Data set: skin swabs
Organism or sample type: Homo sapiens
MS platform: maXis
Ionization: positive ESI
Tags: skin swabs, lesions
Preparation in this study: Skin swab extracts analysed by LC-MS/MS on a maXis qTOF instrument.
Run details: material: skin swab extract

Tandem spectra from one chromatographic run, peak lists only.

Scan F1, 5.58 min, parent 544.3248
#Ion m/z  Abundance
81.069  78
141.093  107
146.978  88
175.091  76
195.050  96
211.023  109
227.129  93
228.126  1000
229.121  326
249.173  101
252.149  95
279.156  83
298.847  88
321.195  138
335.178  75
336.210  80
338.270  79
339.204  118
362.204  115
362.276  89
380.209  225
453.297  88
472.364  99
490.048  101
521.492  91
525.312  81
542.251  93
544.328  80

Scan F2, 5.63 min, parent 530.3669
#Ion m/z  Abundance
88.045  29
103.035  16
116.081  31
195.127  25
221.068  15
228.121  21
229.158  21
235.136  21
257.230  22
277.098  19
279.157  17
296.685  29
331.191  24
380.276  18
390.104  15
400.233  24
409.998  15
433.290  16
442.334  17
453.101  18
485.294  23
494.277  16
508.797  15
512.393  21
527.335  17
528.357  15
528.407  66
530.367  1000

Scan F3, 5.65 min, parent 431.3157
#Ion m/z  Abundance
89.067  530
109.100  656
150.093  508
163.126  334
181.127  629
189.166  394
190.046  426
195.136  415
199.141  437
220.144  448
220.181  492
228.122  1000
237.062  486
238.132  394
239.184  476
245.078  399
249.176  410
255.085  383
256.126  481
303.195  410
337.219  383
343.150  328
375.202  355
395.309  541
396.100  536
407.190  579
409.310  344
413.303  781

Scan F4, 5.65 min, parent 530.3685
#Ion m/z  Abundance
89.060  64
101.097  119
103.041  101
103.076  99
131.984  109
161.113  79
217.185  71
239.109  59
261.169  77
277.194  62
281.099  84
303.147  73
327.182  87
362.214  74
395.372  74
407.307  64
411.226  85
425.812  127
441.276  65
450.300  64
476.042  108
481.345  62
493.269  59
499.311  88
511.375  118
527.360  84
528.485  78
530.363  1000

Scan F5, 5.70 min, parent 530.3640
#Ion m/z  Abundance
89.048  182
103.074  186
133.083  162
134.091  120
171.121  173
185.167  122
209.008  162
211.145  215
213.185  162
236.151  124
254.246  175
315.199  135
335.137  120
337.183  129
343.185  164
357.253  124
377.161  120
378.204  246
453.348  117
472.397  122
487.315  115
510.261  131
511.379  279
515.318  166
520.834  164
528.286  191
528.356  219
530.364  1000

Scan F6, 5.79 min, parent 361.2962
#Ion m/z  Abundance
123.117  333
145.120  520
146.127  337
171.125  405
179.149  385
187.140  71
205.124  250
210.049  218
215.180  167
237.018  286
253.196  206
256.198  48
257.222  202
271.204  266
272.203  401
284.257  230
302.226  226
317.219  230
317.315  278
318.222  571
319.220  290
321.240  1000
322.230  234
327.171  226
359.141  377
359.207  345
359.289  310

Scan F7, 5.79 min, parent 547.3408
#Ion m/z  Abundance
103.074  84
124.087  96
131.107  69
133.087  106
177.108  69
187.120  60
227.204  86
228.119  1000
229.125  62
229.145  68
231.153  75
233.062  62
288.158  54
297.170  57
319.657  63
331.234  76
339.180  146
351.125  62
372.676  60
425.228  76
426.201  58
480.326  90
500.365  69
527.874  98
533.167  73
540.338  82
545.343  60
545.379  105

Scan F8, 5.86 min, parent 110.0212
#Ion m/z  Abundance
89.510  200
89.523  250
98.513  1000
98.532  256
110.021  435

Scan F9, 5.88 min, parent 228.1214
#Ion m/z  Abundance
143.070  1000
171.137  525
181.946  750
187.956  641
188.083  392

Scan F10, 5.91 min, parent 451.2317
#Ion m/z  Abundance
107.094  133
152.103  146
161.128  148
162.087  197
163.057  156
176.086  154
177.113  152
260.158  197
261.192  129
263.170  163
308.187  159
343.058  140
363.066  118
367.102  315
369.116  190
393.205  129
394.205  182
405.156  118
417.342  152
426.150  140
430.214  146
433.146  214
437.231  118
437.348  664
448.318  123
449.266  237
449.388  199
451.237  1000

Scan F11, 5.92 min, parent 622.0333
#Ion m/z  Abundance
189.129  30
210.115  35
228.118  28
228.980  25
243.171  26
258.236  29
275.942  31
288.924  25
290.939  28
305.203  33
318.181  27
319.223  36
331.949  49
393.972  49
413.971  41
432.273  42
475.969  29
476.004  44
477.992  54
478.083  36
495.250  26
511.356  29
539.997  68
543.022  29
573.994  25
618.840  40
619.416  79
622.030  1000

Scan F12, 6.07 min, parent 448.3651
#Ion m/z  Abundance
254.247  1000
255.250  211
448.363  190

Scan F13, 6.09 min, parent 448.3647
#Ion m/z  Abundance
254.248  1000
255.252  212
448.360  206

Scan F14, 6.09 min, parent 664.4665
#Ion m/z  Abundance
81.033  29
89.063  25
121.068  39
133.086  135
165.094  35
177.110  76
209.119  33
221.133  33
233.190  140
253.146  40
277.216  71
278.220  27
317.207  33
319.233  32
321.240  64
341.204  28
343.219  74
343.264  25
361.229  24
367.178  27
384.247  26
461.274  26
600.766  28
647.437  96
648.460  40
661.447  46
662.431  29
664.462  1000

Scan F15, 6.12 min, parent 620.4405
#Ion m/z  Abundance
269.940  43
273.233  45
275.235  45
277.213  93
290.925  47
309.944  48
319.225  110
320.227  121
321.239  1000
322.243  146
393.968  52
539.998  45
620.439  239

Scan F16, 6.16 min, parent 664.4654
#Ion m/z  Abundance
121.062  60
131.105  59
133.090  84
134.088  45
147.082  42
149.127  40
177.105  92
177.137  36
221.152  37
233.193  60
265.164  39
277.220  117
321.246  71
325.213  185
341.207  155
343.222  290
344.222  77
345.161  39
365.133  50
366.246  52
371.163  59
460.311  54
492.832  45
522.441  40
605.446  38
647.454  76
648.452  51
664.462  1000

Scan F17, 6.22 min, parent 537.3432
#Ion m/z  Abundance
80.947  88
87.079  128
89.060  117
133.085  141
173.118  98
177.111  80
226.173  71
229.212  107
237.132  80
239.080  76
256.125  143
259.170  99
293.070  73
337.103  81
415.675  95
423.154  80
441.088  77
452.398  84
458.177  75
480.830  104
491.276  115
500.130  81
501.386  78
519.289  80
528.333  84
530.326  125
534.831  82
537.341  1000

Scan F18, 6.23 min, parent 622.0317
#Ion m/z  Abundance
89.058  43
133.085  39
191.133  41
221.151  41
227.088  36
227.201  40
227.990  33
231.125  34
231.162  37
234.913  34
305.953  36
321.194  33
331.958  52
334.157  37
393.972  39
413.976  42
414.011  36
415.983  45
456.987  35
477.983  64
539.999  43
561.385  36
577.282  40
579.306  33
603.409  72
619.394  40
620.433  274
622.030  1000

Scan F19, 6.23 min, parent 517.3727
#Ion m/z  Abundance
101.061  36
131.071  50
131.111  42
133.089  173
147.119  51
161.120  43
165.087  37
177.111  36
178.106  42
191.077  79
219.162  52
227.203  215
228.202  57
228.226  33
237.054  37
276.159  40
317.206  42
335.228  37
377.207  38
419.139  35
456.358  42
479.305  38
497.398  40
514.322  39
514.380  43
515.292  33
515.342  67
517.368  1000

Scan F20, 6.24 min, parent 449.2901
#Ion m/z  Abundance
85.064  181
125.132  135
127.059  203
147.103  275
172.161  164
196.086  189
197.112  156
229.218  341
249.178  133
258.180  191
263.185  138
273.246  433
319.237  170
329.221  179
344.131  140
361.013  115
363.208  183
365.150  125
398.181  187
401.168  156
404.332  146
429.379  164
432.323  125
433.121  148
434.165  181
436.175  142
447.214  133
449.287  1000

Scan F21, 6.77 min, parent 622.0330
#Ion m/z  Abundance
89.080  34
133.088  35
159.102  32
179.035  38
248.941  43
273.111  38
287.943  58
290.926  111
293.076  32
311.944  31
317.165  37
321.223  30
365.276  34
413.978  37
415.977  40
420.286  39
514.972  38
516.279  33
521.276  30
540.004  56
556.166  30
585.858  40
590.419  39
604.997  32
619.433  228
620.366  34
620.432  84
622.028  1000

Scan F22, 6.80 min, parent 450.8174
#Ion m/z  Abundance
89.057  172
90.063  182
99.115  190
111.122  200
133.087  692
166.090  208
177.113  363
177.147  226
210.115  218
232.135  325
257.240  158
261.126  172
298.170  210
329.179  154
329.687  148
340.209  150
341.207  152
349.732  226
351.201  1000
351.702  251
352.208  335
352.695  166
369.301  148
393.141  162
437.238  273
443.191  168
448.263  248
449.287  188

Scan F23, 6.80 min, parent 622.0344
#Ion m/z  Abundance
157.087  44
165.114  36
173.093  52
186.962  36
213.094  38
219.078  36
226.977  37
229.921  38
229.982  43
262.105  37
269.931  65
290.006  43
296.944  43
309.960  44
317.135  42
351.962  63
371.967  50
393.966  96
474.232  38
520.010  55
540.000  62
542.087  45
558.105  36
615.862  40
619.428  157
620.373  43
620.435  117
622.026  1000

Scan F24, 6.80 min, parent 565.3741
#Ion m/z  Abundance
87.076  22
104.079  31
115.136  19
159.102  31
168.060  24
177.116  19
185.189  32
206.151  23
215.202  38
219.162  23
229.217  54
230.207  20
259.112  23
263.181  20
273.244  35
283.232  21
320.257  23
407.339  18
412.305  20
465.245  45
472.294  19
503.220  24
562.380  63
562.863  217
563.354  119
563.403  49
563.853  60
565.370  1000

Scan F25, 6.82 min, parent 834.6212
#Ion m/z  Abundance
89.060  93
99.048  42
131.072  46
133.088  261
177.109  36
221.137  68
308.111  38
310.200  47
339.261  36
345.184  35
353.217  60
361.175  45
525.138  34
535.017  35
566.371  44
584.389  52
591.366  67
635.383  75
666.171  40
679.256  33
753.526  49
779.546  97
817.582  36
819.616  37
831.446  46
831.533  39
832.596  88
834.614  1000

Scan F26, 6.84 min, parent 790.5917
#Ion m/z  Abundance
89.060  66
133.086  158
177.115  27
207.103  35
273.224  25
315.292  42
325.274  27
339.216  36
384.685  26
389.178  37
389.264  59
409.268  29
427.208  55
490.320  25
497.333  38
513.369  26
547.340  27
591.362  49
592.363  57
613.335  39
664.510  43
697.259  32
773.586  45
786.571  33
787.491  31
787.765  29
789.002  33
790.586  1000

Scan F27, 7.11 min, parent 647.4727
#Ion m/z  Abundance
117.089  28
169.113  18
180.107  15
203.115  27
221.140  20
224.172  21
228.116  16
245.234  14
255.210  14
269.261  14
279.230  17
295.223  14
301.106  14
319.218  14
358.278  18
387.235  14
456.914  25
458.195  17
462.259  20
490.294  17
513.303  22
548.346  18
603.217  17
628.494  18
644.430  25
645.442  19
645.757  15
647.470  1000

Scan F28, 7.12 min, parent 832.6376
#Ion m/z  Abundance
131.103  74
141.167  114
145.119  102
160.104  93
177.109  102
185.192  94
189.161  88
229.225  78
243.155  75
279.068  75
284.270  72
309.188  123
372.312  126
427.290  81
441.227  74
505.949  114
569.358  75
592.113  117
635.386  636
636.398  246
642.409  116
664.423  84
695.415  94
817.145  92
829.512  81
830.084  153
830.611  107
832.642  1000

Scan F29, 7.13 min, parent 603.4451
#Ion m/z  Abundance
131.114  16
133.085  17
134.092  14
157.116  21
164.917  17
173.154  16
177.116  34
191.129  15
235.150  20
261.222  14
302.325  17
313.769  16
322.713  26
323.149  16
347.219  15
353.228  14
384.276  15
440.779  24
467.329  14
497.317  13
523.409  21
524.453  21
555.275  15
560.414  14
587.379  12
600.383  19
601.389  38
603.443  1000

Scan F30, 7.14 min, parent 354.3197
#Ion m/z  Abundance
82.004  240
95.015  169
99.062  117
107.970  189
113.078  211
147.087  243
177.013  194
195.087  180
197.161  46
223.848  166
226.226  326
308.297  266
312.801  169
314.290  311
330.882  157
331.300  1000
332.308  186
335.217  154
336.318  246
338.339  283
341.209  240
352.312  137
352.352  311

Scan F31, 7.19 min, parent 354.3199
#Ion m/z  Abundance
90.041  58
99.065  110
101.042  57
131.070  65
131.089  52
139.143  52
161.131  44
198.039  56
211.073  70
228.128  79
248.166  69
295.288  75
296.036  45
296.283  43
298.033  32
308.113  47
311.151  45
311.283  45
313.152  44
313.297  142
314.296  31
331.305  481
332.311  138
333.308  62
336.234  53
337.306  54
352.230  55
354.316  1000

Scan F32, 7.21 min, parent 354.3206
#Ion m/z  Abundance
98.051  128
99.064  174
101.043  143
113.081  97
127.093  94
228.125  120
253.073  72
268.242  104
291.269  87
293.271  107
295.188  59
296.280  101
313.230  118
313.293  217
315.754  31
327.303  173
328.070  83
331.305  619
332.309  149
337.271  90
337.325  45
339.305  60
352.359  112
354.318  1000

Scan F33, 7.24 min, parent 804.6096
#Ion m/z  Abundance
87.080  71
97.103  67
133.084  57
133.105  82
177.117  96
197.224  44
237.041  48
387.197  63
451.267  51
458.372  63
460.853  53
476.288  51
495.358  60
497.346  52
509.289  47
649.442  46
677.471  129
693.466  46
706.434  48
721.510  60
722.481  46
752.265  60
764.733  48
787.572  97
787.636  51
801.434  56
802.495  117
804.603  1000

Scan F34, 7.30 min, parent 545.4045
#Ion m/z  Abundance
89.062  46
101.075  28
103.079  34
117.095  23
146.129  21
147.098  24
177.128  23
185.191  25
215.200  22
260.238  23
263.047  35
263.101  20
265.160  21
272.695  41
289.164  21
301.221  27
318.191  22
363.164  20
375.173  28
387.228  27
448.405  29
459.812  21
472.338  21
475.275  40
487.299  61
507.327  36
543.385  29
545.403  1000

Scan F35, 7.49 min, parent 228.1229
#Ion m/z  Abundance
135.120  149
228.119  1000

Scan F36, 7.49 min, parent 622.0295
#Ion m/z  Abundance
117.093  43
125.082  43
208.138  36
274.936  36
289.946  66
317.206  39
329.954  91
331.952  52
335.258  39
336.729  44
355.225  45
371.971  57
394.225  41
396.961  62
405.247  37
475.985  45
477.989  64
478.993  59
558.989  39
577.384  40
589.867  40
591.976  59
616.925  69
618.454  129
619.395  40
619.449  74
620.474  45
622.027  1000

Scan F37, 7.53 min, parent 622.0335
#Ion m/z  Abundance
143.110  54
149.129  51
162.904  43
189.180  58
227.925  43
228.122  67
248.918  42
259.235  53
270.887  53
287.955  42
289.956  55
291.939  49
299.147  44
316.938  42
319.226  73
391.970  58
413.971  59
415.979  58
419.262  46
447.930  54
477.983  57
601.318  44
601.534  67
619.385  50
619.446  136
619.538  91
619.909  61
622.034  1000

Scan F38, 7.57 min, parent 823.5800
#Ion m/z  Abundance
107.082  51
133.086  39
193.049  48
228.110  42
283.148  58
319.301  49
351.256  39
365.235  75
375.309  61
455.240  54
465.361  43
496.265  40
538.322  38
545.383  35
692.463  40
716.453  170
716.961  123
717.458  97
718.466  65
738.435  51
738.986  43
739.478  47
789.451  39
810.363  66
820.570  48
821.554  75
821.604  53
823.577  1000

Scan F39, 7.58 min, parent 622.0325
#Ion m/z  Abundance
119.074  29
129.094  28
133.093  28
161.121  30
173.121  30
212.919  31
225.948  32
228.907  32
229.925  36
265.135  29
270.702  31
273.240  48
288.925  28
289.944  46
311.943  34
329.947  28
331.955  35
351.964  30
413.976  58
458.000  47
477.988  78
482.379  29
528.323  29
540.010  104
619.394  53
619.547  80
620.416  35
622.029  1000

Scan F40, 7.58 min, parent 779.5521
#Ion m/z  Abundance
245.016  25
281.267  24
285.165  28
319.224  26
320.138  27
321.247  30
324.324  22
335.945  27
341.255  22
375.938  38
427.294  23
452.345  23
455.172  24
459.286  24
657.954  24
672.434  46
672.933  25
693.998  27
694.065  23
694.456  80
694.948  70
695.448  37
720.492  22
736.047  34
752.421  25
776.603  43
777.537  105
779.547  1000

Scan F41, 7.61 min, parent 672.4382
#Ion m/z  Abundance
80.055  21
87.048  16
89.061  50
133.088  56
177.115  42
178.112  28
179.128  18
189.163  22
221.141  55
265.165  33
267.084  15
283.265  18
322.126  16
323.233  16
344.253  23
373.211  16
375.196  33
399.298  17
469.841  16
613.353  20
661.451  21
661.939  19
669.525  27
669.959  127
670.454  127
670.530  65
672.435  1000

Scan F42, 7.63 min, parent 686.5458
#Ion m/z  Abundance
87.049  76
107.083  68
133.088  126
177.123  81
181.119  65
221.135  73
226.100  79
227.101  71
228.120  546
249.173  96
269.144  66
355.234  65
384.168  63
389.154  65
394.309  67
483.361  73
503.829  64
505.343  72
628.402  71
650.906  107
665.913  78
669.510  89
670.525  66
683.055  70
684.183  65
684.427  100
684.520  71
686.536  1000

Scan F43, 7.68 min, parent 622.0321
#Ion m/z  Abundance
125.136  63
158.119  74
212.214  64
215.142  66
279.184  62
287.950  92
290.924  99
292.923  74
301.217  76
308.228  67
331.945  72
338.296  58
347.204  57
360.249  64
431.257  67
464.341  58
541.299  58
559.420  53
581.334  59
611.867  79
612.386  60
618.335  79
618.461  159
619.391  166
619.854  64
620.400  88
620.434  85
622.027  1000

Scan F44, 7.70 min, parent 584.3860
#Ion m/z  Abundance
89.064  41
105.094  38
117.094  43
131.105  48
133.089  80
137.144  38
166.091  53
167.042  51
190.139  46
191.126  38
209.049  42
221.133  88
223.065  39
232.126  41
243.844  35
305.152  42
331.166  36
331.315  37
331.720  38
383.160  37
556.271  36
569.326  63
573.400  38
573.885  58
579.958  37
581.902  86
582.406  92
584.381  1000

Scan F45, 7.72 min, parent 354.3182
#Ion m/z  Abundance
99.063  73
101.040  130
113.079  69
118.032  27
129.071  75
135.078  40
142.078  70
144.083  49
181.129  72
181.197  91
205.998  67
242.177  50
296.265  26
303.267  57
313.288  144
314.303  40
315.289  63
331.270  59
331.303  474
331.359  83
332.301  113
332.713  27
333.327  59
337.322  54
349.318  57
352.204  40
352.367  53
354.316  1000

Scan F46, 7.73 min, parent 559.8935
#Ion m/z  Abundance
115.073  448
133.085  876
177.117  398
183.178  348
196.868  299
223.053  458
229.118  333
229.212  348
243.229  433
268.994  303
271.124  328
309.205  438
314.316  403
323.027  303
356.065  527
371.095  458
371.985  368
375.096  468
390.217  318
422.316  428
440.165  403
455.329  423
470.768  502
487.424  328
521.539  512
548.914  323
549.596  403
557.367  1000

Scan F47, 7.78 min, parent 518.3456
#Ion m/z  Abundance
117.087  203
117.957  150
127.076  187
133.083  181
136.119  154
143.104  286
145.098  176
147.108  154
203.183  317
217.106  167
217.197  200
228.121  427
228.167  262
278.065  172
281.051  145
298.271  225
371.257  183
395.223  205
402.231  194
407.229  137
441.373  339
467.809  240
481.386  137
502.321  240
507.852  183
515.384  441
516.346  229
518.339  1000

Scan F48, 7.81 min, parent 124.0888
#Ion m/z  Abundance
123.094  180
123.962  53
124.035  101
124.088  1000
124.116  61
124.158  12

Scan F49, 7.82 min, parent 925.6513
#Ion m/z  Abundance
228.128  46
228.907  41
321.927  66
453.958  46
483.368  69
565.970  64
677.981  130
789.992  122
790.987  58
922.008  1000
923.004  563
923.661  446
924.021  101
925.648  299

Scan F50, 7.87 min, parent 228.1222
#Ion m/z  Abundance
95.084  148
140.941  82
187.090  129
193.116  92
212.104  148
228.121  1000

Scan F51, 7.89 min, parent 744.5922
#Ion m/z  Abundance
99.118  160
114.061  164
115.110  119
117.089  190
133.086  310
175.133  138
177.108  103
184.884  152
219.123  130
270.281  134
271.210  156
287.805  105
319.240  130
359.755  119
429.096  178
445.272  107
471.258  109
575.317  156
683.509  144
686.091  257
726.235  168
727.574  164
728.555  182
729.557  105
736.752  126
741.401  140
741.493  140
744.586  1000
